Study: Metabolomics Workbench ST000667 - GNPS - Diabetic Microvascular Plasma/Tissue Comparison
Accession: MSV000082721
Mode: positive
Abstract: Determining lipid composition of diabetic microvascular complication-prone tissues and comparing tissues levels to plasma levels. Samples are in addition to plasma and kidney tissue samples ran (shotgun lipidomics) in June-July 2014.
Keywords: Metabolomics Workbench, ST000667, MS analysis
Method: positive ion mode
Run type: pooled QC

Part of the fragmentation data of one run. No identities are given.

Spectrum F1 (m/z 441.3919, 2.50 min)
321.2107 ... 100 | 339.2204 ... 31 | 381.2305 ... 21.

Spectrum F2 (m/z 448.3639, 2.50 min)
448.3684 ... 100 | 59.0638 ... 52 | 195.0370 ... 18 | 196.0382 ... 17 | 254.0901 ... 10 | 388.2372 ... 8 | 253.0849 ... 8 | 406.2538 ... 4 | 254.1024 ... 4 | 321.2063 ... 4 | 427.8093 ... 3 | 347.1833 ... 3 | 325.2317 ... 3 | 116.9704 ... 3.

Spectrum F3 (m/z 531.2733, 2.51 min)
531.2736 ... 100 | 119.0868 ... 45 | 472.3105 ... 30 | 133.0665 ... 10 | 397.1989 ... 9 | 471.3104 ... 7 | 411.1751 ... 7 | 104.1086 ... 6 | 263.1283 ... 6 | 428.2755 ... 5 | 161.0198 ... 4 | 279.1176 ... 3 | 348.3137 ... 3 | 307.1213 ... 3 | 199.1075 ... 3 | 91.0561 ... 2 | 235.1487 ... 2.

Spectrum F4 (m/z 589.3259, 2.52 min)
589.3256 ... 100 | 59.0635 ... 16 | 395.0740 ... 7 | 201.0439 ... 4 | 529.3129 ... 2 | 530.2650 ... 1 | 587.4171 ... 1 | 307.0075 ... 1 | 531.2745 ... 1.

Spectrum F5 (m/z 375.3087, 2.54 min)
357.2967 ... 100 | 314.9968 ... 16 | 358.2840 ... 10 | 195.0331 ... 9 | 314.9768 ... 8 | 256.9636 ... 6 | 69.0720 ... 5 | 83.0525 ... 5 | 183.1441 ... 5 | 315.2279 ... 5 | 165.1273 ... 5 | 71.0501 ... 4 | 149.0249 ... 4.

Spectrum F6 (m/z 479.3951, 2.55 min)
419.1814 ... 100 | 419.1530 ... 44 | 321.2080 ... 38 | 419.2051 ... 21 | 443.3753 ... 16 | 339.2243 ... 14 | 177.1114 ... 13 | 59.0630 ... 13 | 437.1855 ... 11.

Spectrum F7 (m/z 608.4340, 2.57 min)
550.3883 ... 100 | 184.0720 ... 15 | 591.4594 ... 10 | 591.3372 ... 10 | 532.3696 ... 7 | 573.4607 ... 7 | 497.0808 ... 6 | 573.4373 ... 6 | 414.3266 ... 6 | 555.4310 ... 5 | 473.2744 ... 5.

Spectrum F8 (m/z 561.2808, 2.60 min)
561.2852 ... 100 | 59.0633 ... 12 | 479.2054 ... 3 | 195.0392 ... 1 | 501.1705 ... 1 | 559.4974 ... 1 | 501.2005 ... 1 | 209.0963 ... 1 | 321.2004 ... 1 | 256.9675 ... 1 | 499.1820 ... 1.

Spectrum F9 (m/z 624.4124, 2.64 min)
624.4133 ... 100 | 607.4554 ... 11 | 589.4335 ... 9 | 562.3079 ... 8 | 293.1599 ... 7 | 59.0619 ... 7 | 607.4941 ... 7 | 589.4937 ... 7 | 607.3198 ... 5 | 607.4033 ... 5 | 564.3781 ... 5 | 605.4796 ... 4 | 184.0709 ... 4 | 571.4763 ... 4 | 133.0906 ... 3 | 355.0720 ... 3 | 291.1432 ... 3 | 607.4778 ... 3.

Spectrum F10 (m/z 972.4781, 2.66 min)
637.3034 ... 100 | 654.3306 ... 34 | 972.4805 ... 20 | 581.2416 ... 18.

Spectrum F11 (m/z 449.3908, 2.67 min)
449.3928 ... 100 | 59.0641 ... 37 | 431.3544 ... 10 | 413.3470 ... 8 | 403.3511 ... 4 | 432.3557 ... 2 | 431.3732 ... 2.

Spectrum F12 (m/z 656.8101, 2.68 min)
639.3090 ... 100 | 583.2476 ... 47 | 637.3018 ... 22 | 582.2453 ... 12 | 527.1847 ... 11 | 581.2399 ... 10 | 526.1808 ... 6 | 656.8068 ... 5.

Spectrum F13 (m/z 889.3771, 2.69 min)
253.0892 ... 100 | 889.3881 ... 33 | 195.0351 ... 30 | 695.3593 ... 24 | 59.0627 ... 7 | 659.2817 ... 6.

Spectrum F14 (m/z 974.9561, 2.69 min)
637.3044 ... 100 | 659.2853 ... 70 | 974.9585 ... 58 | 638.3082 ... 21 | 654.3285 ... 19 | 639.3104 ... 16 | 581.2399 ... 16 | 640.3149 ... 9 | 655.3333 ... 4 | 656.3350 ... 4.

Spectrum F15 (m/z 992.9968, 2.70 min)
637.3044 ... 100 | 695.3571 ... 77 | 654.3279 ... 21 | 581.2380 ... 12 | 992.9977 ... 6.

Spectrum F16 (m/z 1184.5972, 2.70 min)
531.2734 ... 100 | 1184.5952 ... 36 | 548.3002 ... 12 | 637.3031 ... 6 | 397.1999 ... 5.

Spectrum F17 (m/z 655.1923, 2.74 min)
638.3071 ... 100 | 637.3041 ... 49 | 582.2452 ... 42 | 581.2418 ... 29 | 526.1827 ... 11 | 525.1793 ... 10 | 337.0238 ... 4 | 393.0862 ... 4.

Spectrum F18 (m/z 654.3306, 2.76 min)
637.3027 ... 100 | 581.2405 ... 40 | 525.1790 ... 15 | 654.3292 ... 13 | 393.0863 ... 6 | 337.0235 ... 5.

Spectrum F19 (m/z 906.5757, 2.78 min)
906.5731 ... 100 | 270.2787 ... 70 | 637.3013 ... 31 | 618.0049 ... 18 | 636.0187 ... 11 | 553.2498 ... 8 | 581.2498 ... 5 | 441.9963 ... 5 | 581.2278 ... 5 | 531.2756 ... 5 | 846.5912 ... 4 | 376.3215 ... 3.

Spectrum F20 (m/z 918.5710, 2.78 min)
637.3051 ... 100 | 918.5778 ... 79 | 581.2405 ... 25 | 531.2762 ... 6 | 525.1802 ... 5 | 282.2784 ... 4 | 388.3945 ... 4.

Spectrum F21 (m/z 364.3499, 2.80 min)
151.0963 ... 100 | 347.3147 ... 30 | 89.0608 ... 24 | 133.0863 ... 8.

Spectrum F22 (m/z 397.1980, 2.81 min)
397.2011 ... 100 | 119.0850 ... 90 | 256.9669 ... 34 | 263.1262 ... 18 | 216.9484 ... 13 | 133.0670 ... 9 | 274.9724 ... 7 | 276.9337 ... 7 | 149.0221 ... 6 | 199.1151 ... 5 | 314.9854 ... 4 | 380.2169 ... 4 | 338.9740 ... 4 | 150.0241 ... 4.

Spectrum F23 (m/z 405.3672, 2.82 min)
405.3706 ... 100 | 59.0633 ... 42 | 238.9109 ... 5 | 318.9162 ... 3 | 195.0347 ... 3 | 236.9668 ... 3 | 387.3292 ... 2 | 208.0319 ... 2 | 212.9332 ... 2 | 69.0745 ... 2.

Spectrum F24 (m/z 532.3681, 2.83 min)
119.0862 ... 100 | 120.0895 ... 38 | 398.2059 ... 18 | 133.0652 ... 16 | 412.1840 ... 12 | 263.1281 ... 12 | 264.1320 ... 11 | 532.3741 ... 9 | 473.2999 ... 8 | 134.0683 ... 7 | 397.2003 ... 6 | 307.1179 ... 6 | 308.1221 ... 6 | 411.1828 ... 5.

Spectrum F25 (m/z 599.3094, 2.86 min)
531.2753 ... 100 | 599.3109 ... 71 | 119.0869 ... 25 | 69.0466 ... 21 | 263.1288 ... 9 | 397.1968 ... 8 | 545.4939 ... 7 | 546.4902 ... 6 | 195.0369 ... 5 | 133.0669 ... 5.

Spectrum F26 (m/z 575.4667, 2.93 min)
575.4635 ... 100 | 433.1552 ... 43 | 557.4554 ... 40 | 377.0897 ... 26 | 321.0290 ... 10 | 447.3469 ... 9 | 403.3556 ... 7 | 540.0720 ... 6 | 433.3326 ... 6 | 521.4340 ... 6 | 385.9573 ... 5 | 539.4403 ... 5 | 515.3437 ... 5 | 475.3802 ... 4 | 515.2281 ... 4 | 463.9973 ... 4 | 387.3542 ... 4 | 441.3799 ... 3.

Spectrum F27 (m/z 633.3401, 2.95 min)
633.3433 ... 100 | 616.1751 ... 33 | 59.0632 ... 11 | 571.1875 ... 6 | 557.1644 ... 3 | 556.1553 ... 2 | 573.1738 ... 2 | 195.0364 ... 2 | 615.1727 ... 2 | 491.1983 ... 2 | 498.1674 ... 2 | 353.2021 ... 2 | 542.1238 ... 2 | 510.9667 ... 2.

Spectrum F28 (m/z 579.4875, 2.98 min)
561.4816 ... 100 | 59.0630 ... 59 | 543.4771 ... 32 | 511.1576 ... 14 | 525.4756 ... 9 | 519.2701 ... 9 | 139.1118 ... 8 | 544.4120 ... 7 | 185.1159 ... 7 | 475.1896 ... 7 | 279.2326 ... 7 | 415.0041 ... 6 | 519.2408 ... 6 | 534.2827 ... 5 | 385.2909 ... 5 | 458.1973 ... 5 | 431.3969 ... 4 | 421.2273 ... 4.

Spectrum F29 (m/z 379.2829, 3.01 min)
379.2783 ... 100 | 214.9547 ... 15 | 258.9572 ... 13 | 149.0217 ... 7 | 276.9854 ... 7 | 256.9657 ... 5 | 217.0186 ... 3 | 195.0316 ... 2 | 232.9667 ... 2 | 196.9438 ... 2 | 319.0103 ... 2 | 257.0098 ... 1 | 216.9132 ... 1 | 319.0821 ... 1.

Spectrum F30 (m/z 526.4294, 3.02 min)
526.4266 ... 100 | 327.2008 ... 29 | 133.0882 ... 23 | 509.4043 ... 20 | 375.2756 ... 12 | 509.1657 ... 11 | 177.1148 ... 7 | 357.2666 ... 7 | 184.0712 ... 4 | 59.0658 ... 4 | 223.0546 ... 4 | 465.9903 ... 3 | 195.0317 ... 3 | 89.0649 ... 2 | 89.0575 ... 2 | 509.3425 ... 2 | 509.3792 ... 2 | 385.2676 ... 2.

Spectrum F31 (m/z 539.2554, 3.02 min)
539.2521 ... 100 | 159.0806 ... 39 | 483.1866 ... 22 | 253.1237 ... 14 | 357.0694 ... 13 | 356.0787 ... 12 | 374.9701 ... 11 | 175.0162 ... 9 | 107.0513 ... 9 | 373.1041 ... 9 | 231.0859 ... 7 | 357.0545 ... 6 | 355.0594 ... 6 | 481.2083 ... 4 | 387.2411 ... 4 | 374.9428 ... 4 | 372.0934 ... 4 | 371.1060 ... 4.

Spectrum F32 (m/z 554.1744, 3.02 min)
371.1011 ... 100 | 355.0704 ... 84 | 223.0638 ... 35 | 281.0513 ... 26 | 266.9992 ... 20 | 554.1751 ... 20 | 207.0317 ... 9 | 537.1481 ... 9 | 297.0828 ... 8 | 519.1366 ... 6 | 285.0095 ... 5 | 299.0618 ... 5 | 341.0173 ... 4 | 225.0430 ... 4.

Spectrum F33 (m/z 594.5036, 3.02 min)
559.4698 ... 100 | 577.4778 ... 57 | 541.4548 ... 26 | 594.4998 ... 19 | 523.4488 ... 12 | 279.2307 ... 7 | 435.3376 ... 7 | 391.3556 ... 6 | 405.3681 ... 5.

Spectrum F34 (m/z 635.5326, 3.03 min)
553.2520 ... 100 | 635.5320 ... 84 | 355.2175 ... 45 | 373.2279 ... 15 | 575.1004 ... 14 | 59.0629 ... 13 | 618.1855 ... 9 | 618.4044 ... 8 | 337.2119 ... 8 | 195.0347 ... 5.

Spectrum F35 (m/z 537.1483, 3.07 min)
371.1006 ... 100 | 355.0686 ... 100 | 266.9967 ... 29 | 223.0640 ... 29 | 281.0514 ... 29 | 403.2054 ... 13 | 207.0324 ... 8 | 285.0093 ... 6 | 504.1155 ... 6 | 299.0617 ... 6 | 282.0467 ... 6 | 73.0483 ... 5 | 297.0852 ... 5 | 481.1461 ... 5 | 225.0449 ... 4 | 503.1114 ... 4 | 374.9536 ... 4.

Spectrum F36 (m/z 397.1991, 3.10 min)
397.1958 ... 100 | 119.0850 ... 65 | 256.9601 ... 46 | 295.0305 ... 23 | 216.9465 ... 19 | 263.1243 ... 18 | 277.0220 ... 16 | 149.0210 ... 15 | 274.9709 ... 13 | 135.0813 ... 12 | 354.9824 ... 10 | 277.0385 ... 8 | 232.9834 ... 8 | 111.0494 ... 4 | 98.9768 ... 3 | 69.0334 ... 3.

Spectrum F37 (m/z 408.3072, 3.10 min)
408.3055 ... 100 | 250.1771 ... 89 | 221.1745 ... 56 | 266.1721 ... 38 | 362.3035 ... 27 | 206.1526 ... 21 | 406.2872 ... 18 | 391.3382 ... 13 | 81.0201 ... 10 | 94.0281 ... 9 | 178.1202 ... 9 | 150.0880 ... 8 | 220.1658 ... 7 | 248.1577 ... 7 | 164.1031 ... 6 | 406.3114 ... 5 | 195.1225 ... 4 | 222.1798 ... 4.

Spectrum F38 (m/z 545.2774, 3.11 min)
435.1694 ... 100 | 229.0037 ... 35 | 545.2775 ... 33 | 183.0419 ... 15 | 379.1094 ... 15 | 165.0317 ... 6.

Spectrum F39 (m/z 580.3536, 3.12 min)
195.0366 ... 100 | 580.3573 ... 20 | 562.4902 ... 8 | 116.9675 ... 6 | 134.9791 ... 4.

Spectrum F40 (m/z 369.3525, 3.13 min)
324.3265 ... 100 | 369.3500 ... 38 | 161.1301 ... 13 | 149.1353 ... 5 | 221.0210 ... 5 | 121.1020 ... 5 | 205.1948 ... 5 | 149.0249 ... 4.

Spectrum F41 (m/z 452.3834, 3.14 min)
435.3673 ... 100 | 239.1453 ... 99 | 417.3419 ... 63 | 89.0612 ... 23 | 133.0856 ... 17 | 59.0621 ... 15 | 337.2690 ... 14 | 399.3328 ... 11 | 195.0406 ... 11 | 195.1259 ... 11 | 147.1183 ... 9.

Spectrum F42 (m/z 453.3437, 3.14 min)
453.3373 ... 100 | 259.0640 ... 42 | 59.0648 ... 29 | 436.3563 ... 28 | 418.3715 ... 12 | 240.1554 ... 11 | 195.0361 ... 11 | 239.1517 ... 10 | 210.1840 ... 7 | 89.0602 ... 4 | 133.0889 ... 4 | 206.9757 ... 4 | 90.0673 ... 4 | 418.3365 ... 2.

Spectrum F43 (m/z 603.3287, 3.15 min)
603.3338 ... 100 | 435.1669 ... 15 | 543.3618 ... 7 | 59.0627 ... 6 | 409.2804 ... 4 | 545.3015 ... 4 | 439.2035 ... 3 | 323.2741 ... 3 | 290.9597 ... 3 | 586.3457 ... 2 | 543.3444 ... 2 | 543.0305 ... 2 | 298.2789 ... 2 | 107.0269 ... 2 | 59.0745 ... 1 | 601.6155 ... 1 | 586.3201 ... 1 | 271.1150 ... 1.

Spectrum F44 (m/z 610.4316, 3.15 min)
610.4279 ... 100 | 417.3713 ... 88 | 151.0753 ... 39 | 557.3802 ... 27 | 482.3714 ... 11 | 593.4025 ... 7 | 441.3752 ... 4 | 175.0762 ... 4.

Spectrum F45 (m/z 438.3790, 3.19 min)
438.3752 ... 100 | 239.1489 ... 85 | 421.3548 ... 45 | 133.0865 ... 18 | 59.0624 ... 17 | 403.3492 ... 15 | 89.0636 ... 14 | 149.0225 ... 10 | 195.0351 ... 10 | 421.2739 ... 10 | 403.2474 ... 8 | 177.1144 ... 7 | 257.9655 ... 7 | 151.0955 ... 4.

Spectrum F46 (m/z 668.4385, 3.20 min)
608.4985 ... 100 | 324.2285 ... 76 | 323.2255 ... 75 | 668.4316 ... 49 | 341.2368 ... 39 | 310.2155 ... 22 | 309.2097 ... 21 | 342.2407 ... 20 | 607.5021 ... 14 | 383.2437 ... 13 | 626.5004 ... 11 | 59.0630 ... 10 | 327.2222 ... 9 | 474.3653 ... 7 | 328.2255 ... 7 | 608.2893 ... 5 | 651.3195 ... 4 | 625.5123 ... 4.

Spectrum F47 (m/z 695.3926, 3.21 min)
351.3086 ... 100 | 635.4546 ... 27 | 411.0439 ... 22 | 217.0171 ... 17 | 59.0631 ... 17 | 580.5373 ... 12 | 350.3076 ... 5.

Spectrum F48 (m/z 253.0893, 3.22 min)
195.0359 ... 100 | 116.9682 ... 85 | 59.0633 ... 38 | 253.0899 ... 13 | 134.9779 ... 7.

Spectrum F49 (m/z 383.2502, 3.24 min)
323.2245 ... 100 | 341.2358 ... 36 | 383.2529 ... 21.

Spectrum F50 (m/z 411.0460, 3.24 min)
217.0183 ... 100 | 411.0471 ... 26 | 351.3052 ... 20.

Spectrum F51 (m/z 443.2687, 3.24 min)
323.2250 ... 100 | 341.2353 ... 40 | 309.2095 ... 34 | 443.2660 ... 29 | 383.2464 ... 21 | 327.2215 ... 11.

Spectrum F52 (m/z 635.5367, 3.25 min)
635.5284 ... 100 | 355.2175 ... 48 | 373.2260 ... 31 | 329.2424 ... 29 | 517.2554 ... 20 | 618.1663 ... 19 | 59.0635 ... 18 | 441.3148 ... 17 | 575.3023 ... 14 | 351.3072 ... 12 | 323.2219 ... 7 | 184.0781 ... 6 | 575.3271 ... 4 | 575.3765 ... 4 | 232.9825 ... 3 | 441.3340 ... 3 | 351.3261 ... 3 | 195.0382 ... 2.

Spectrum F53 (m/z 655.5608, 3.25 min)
638.3074 ... 100 | 582.2430 ... 38 | 655.5585 ... 22 | 526.1771 ... 7 | 581.2407 ... 6 | 525.1777 ... 5.

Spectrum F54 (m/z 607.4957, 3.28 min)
607.4969 ... 100 | 323.2257 ... 87 | 341.2379 ... 38 | 359.2484 ... 7 | 549.3342 ... 6 | 431.3903 ... 4.

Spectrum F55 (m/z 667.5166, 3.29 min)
667.5156 ... 100 | 323.2269 ... 51 | 607.4954 ... 42 | 309.2109 ... 18 | 341.2341 ... 17 | 383.2472 ... 7 | 626.0951 ... 4 | 625.5126 ... 4 | 327.2192 ... 4.

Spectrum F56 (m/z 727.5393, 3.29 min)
667.5170 ... 100 | 607.4953 ... 29 | 443.2679 ... 24 | 323.2245 ... 22 | 309.2086 ... 14 | 383.2470 ... 11 | 341.2365 ... 11 | 727.5409 ... 9 | 327.2210 ... 5.

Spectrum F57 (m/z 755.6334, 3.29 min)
755.6296 ... 100 | 695.5009 ... 11 | 411.0445 ... 10 | 59.0626 ... 9 | 217.0178 ... 5 | 695.3156 ... 4 | 411.2503 ... 2 | 329.2426 ... 2 | 615.4208 ... 2 | 738.5395 ... 2 | 675.5399 ... 2 | 669.4718 ... 2 | 738.4291 ... 1 | 697.3301 ... 1 | 695.4354 ... 1 | 323.2339 ... 1 | 219.1681 ... 1 | 341.2302 ... 1.

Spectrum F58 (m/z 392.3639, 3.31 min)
351.3066 ... 100 | 59.0630 ... 67 | 392.3608 ... 43 | 234.2036 ... 34 | 250.2000 ... 11 | 150.0280 ... 11 | 149.0224 ... 10 | 357.2060 ... 9 | 151.0938 ... 5.

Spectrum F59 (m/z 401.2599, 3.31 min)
343.1962 ... 100 | 289.0694 ... 83 | 341.0939 ... 36 | 59.0645 ... 25 | 323.2264 ... 24 | 360.2090 ... 19 | 401.2573 ... 13 | 172.9872 ... 13 | 116.9776 ... 11.

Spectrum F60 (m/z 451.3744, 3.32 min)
451.3749 ... 100 | 59.0626 ... 11 | 390.9840 ... 8 | 389.2686 ... 6 | 416.3590 ... 4 | 331.2168 ... 4 | 195.0333 ... 4 | 434.2709 ... 3 | 434.3577 ... 2 | 151.0782 ... 2 | 369.2787 ... 2 | 434.1474 ... 2 | 434.1680 ... 2 | 434.3827 ... 2 | 410.2476 ... 1 | 409.2777 ... 1 | 341.2403 ... 1 | 433.3641 ... 1.

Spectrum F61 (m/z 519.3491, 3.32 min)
195.0353 ... 100 | 325.2832 ... 74 | 235.0830 ... 72 | 461.2991 ... 58 | 338.1891 ... 45 | 239.1599 ... 45 | 116.9674 ... 18 | 208.1661 ... 16 | 357.2193 ... 10 | 59.0642 ... 6 | 399.2427 ... 5 | 59.0679 ... 4.

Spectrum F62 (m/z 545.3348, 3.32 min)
545.3323 ... 100 | 201.0416 ... 26 | 485.2394 ... 17 | 485.2192 ... 15 | 425.2226 ... 12 | 351.3037 ... 12 | 119.0869 ... 11 | 195.0354 ... 9 | 133.0999 ... 9 | 443.2270 ... 9 | 503.2280 ... 8 | 487.3576 ... 8 | 397.1798 ... 7 | 381.2737 ... 7 | 323.2197 ... 7 | 59.0627 ... 6 | 465.2457 ... 6 | 247.1631 ... 6.

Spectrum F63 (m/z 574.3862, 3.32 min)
574.3813 ... 100 | 515.3112 ... 50 | 539.0672 ... 16 | 400.9897 ... 12 | 479.0392 ... 10 | 463.0070 ... 9 | 384.9536 ... 6 | 369.3373 ... 6 | 195.0353 ... 5 | 104.1082 ... 5 | 557.4480 ... 4 | 557.0687 ... 3 | 557.0948 ... 3 | 135.0603 ... 3 | 326.9617 ... 3 | 557.2723 ... 2 | 481.0008 ... 2.

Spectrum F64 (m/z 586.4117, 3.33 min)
569.3817 ... 100 | 569.3243 ... 21 | 119.0857 ... 18 | 297.2451 ... 13 | 201.0420 ... 11 | 435.3039 ... 11 | 475.0068 ... 10 | 289.2475 ... 10 | 234.2044 ... 10 | 569.4600 ... 9 | 135.0811 ... 9 | 551.4796 ... 6 | 466.1944 ... 6 | 273.2582 ... 5 | 204.1895 ... 5 | 302.3016 ... 5 | 491.0229 ... 4 | 250.1921 ... 4.

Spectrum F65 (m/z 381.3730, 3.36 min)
260.9552 ... 100 | 200.9700 ... 54 | 238.9997 ... 51 | 172.9436 ... 35 | 320.9981 ... 33 | 363.3550 ... 30 | 218.9802 ... 29 | 321.2138 ... 25 | 323.2277 ... 24 | 214.9908 ... 22 | 195.1184 ... 22 | 260.9754 ... 20 | 240.9858 ... 20 | 261.0266 ... 19 | 195.0438 ... 18 | 364.3285 ... 16 | 364.2016 ... 15 | 347.0104 ... 15.

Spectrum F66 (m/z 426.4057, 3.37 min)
426.4039 ... 100 | 59.0636 ... 43 | 391.3612 ... 30 | 409.3566 ... 28 | 409.2864 ... 14 | 323.2222 ... 13 | 239.1437 ... 12 | 391.3330 ... 10 | 209.1526 ... 9 | 335.3350 ... 6 | 409.3763 ... 5 | 182.0927 ... 4 | 298.2752 ... 4 | 137.0977 ... 4 | 409.3326 ... 3 | 161.0033 ... 3 | 149.1391 ... 3 | 325.2221 ... 3.

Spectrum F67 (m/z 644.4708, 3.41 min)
644.4714 ... 100 | 177.0901 ... 33 | 459.2649 ... 6 | 627.4713 ... 5 | 133.0661 ... 4 | 133.0859 ... 2 | 220.1749 ... 2 | 600.3308 ... 2.

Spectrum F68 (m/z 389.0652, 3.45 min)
195.0358 ... 100 | 116.9678 ... 30 | 371.0542 ... 23 | 389.0657 ... 9 | 134.9797 ... 4.

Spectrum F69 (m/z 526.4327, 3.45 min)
526.4288 ... 100 | 327.1999 ... 38 | 133.0863 ... 12 | 509.3909 ... 10 | 509.4181 ... 9 | 375.2482 ... 8 | 359.2538 ... 7 | 177.1099 ... 6 | 509.1867 ... 5 | 89.0597 ... 4 | 326.9721 ... 4 | 508.4444 ... 3 | 133.0636 ... 3 | 491.0529 ... 3 | 59.0643 ... 2 | 221.1320 ... 2 | 306.2730 ... 2 | 509.0593 ... 2.

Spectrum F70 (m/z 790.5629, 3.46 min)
790.5588 ... 100 | 772.5439 ... 18 | 184.0719 ... 11 | 177.0914 ... 4.

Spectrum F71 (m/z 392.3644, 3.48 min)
59.0627 ... 100 | 392.3596 ... 62 | 149.0244 ... 26 | 150.0273 ... 20 | 271.9367 ... 11 | 163.0772 ... 7 | 280.1676 ... 4.

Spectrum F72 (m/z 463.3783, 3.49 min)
463.3753 ... 100 | 445.3680 ... 56 | 446.1175 ... 41 | 177.0917 ... 25 | 417.3825 ... 18 | 342.9794 ... 14 | 445.3871 ... 11 | 316.9935 ... 11 | 207.0323 ... 10 | 382.9696 ... 9 | 333.2854 ... 8 | 172.0817 ... 8 | 427.3585 ... 6 | 380.9575 ... 6 | 59.0628 ... 6 | 281.0530 ... 2.

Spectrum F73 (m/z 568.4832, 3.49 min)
568.4752 ... 100 | 533.4568 ... 72 | 551.4503 ... 45 | 497.4308 ... 21 | 515.4469 ... 19 | 551.4752 ... 14 | 279.2302 ... 14 | 487.4621 ... 10 | 505.4570 ... 7 | 265.2216 ... 7 | 285.2955 ... 5 | 284.2954 ... 5 | 551.4044 ... 5 | 195.1352 ... 4 | 327.2013 ... 4 | 221.1344 ... 4 | 479.4182 ... 4 | 301.0620 ... 4.

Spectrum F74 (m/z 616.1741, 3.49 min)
616.1750 ... 100 | 557.1608 ... 14 | 557.1900 ... 2 | 498.1501 ... 2 | 607.4479 ... 1 | 282.2503 ... 1 | 177.1129 ... 1 | 491.0434 ... 1 | 265.1611 ... 1.
